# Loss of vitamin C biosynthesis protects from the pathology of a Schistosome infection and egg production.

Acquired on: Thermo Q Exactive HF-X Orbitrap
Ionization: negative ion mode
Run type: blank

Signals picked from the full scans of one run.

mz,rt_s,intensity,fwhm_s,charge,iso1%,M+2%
147.913,155,9.1e4,46,-,-,-
225.008,155,7.4e4,17,-,-,-
236.879,156,1.4e6,10,-,-,-
238.877,156,1.2e6,8,-,-,-
112.986,156,1.1e6,68,-,-,-
116.958,156,1.1e6,8,-,-,-
115.933,156,1.1e6,11,-,-,-
182.905,156,6.1e5,40,-,-,-
211.915,156,2.9e5,19,-,-,-
184.904,156,2.8e5,21,-,-,-
385.731,156,1.8e5,8,-,-,-
269.890,156,1.6e5,10,-,-,-
90.931,156,1.0e5,14,-,-,-
77.875,156,9.4e4,21,-,-,-
292.802,157,1.5e6,7,-,-,-
192.049,157,1.2e6,3,-,-,-
116.958,157,9.9e5,8,-,-,-
296.798,157,9.6e5,6,-,-,-
105.955,157,9.6e5,22,-,-,-
303.766,157,9.2e5,9,-,-,-
216.830,157,8.8e5,11,-,-,-
305.764,157,4.9e5,10,-,-,-
301.768,157,4.8e5,11,-,-,-
162.866,157,3.5e5,16,-,-,-
327.810,157,3.2e5,6,-,-,-
240.876,157,2.5e5,9,-,-,-
761.581,157,2.3e5,18,1,49,-
205.922,157,1.7e5,7,-,-,-
120.923,157,1.5e5,13,-,-,-
218.828,157,1.5e5,19,-,-,-
99.926,157,1.5e5,11,-,-,-
206.864,157,1.4e5,7,-,-,-
245.845,157,1.4e5,11,-,-,-
231.870,157,1.3e5,10,-,-,-
204.866,157,1.3e5,9,-,-,-
381.734,157,1.1e5,5,-,-,-
205.813,157,1.0e5,8,-,-,-
233.924,157,7.9e4,23,-,-,-
156.934,157,7.0e4,10,-,-,-
297.153,158,1.3e6,45,1,21,-
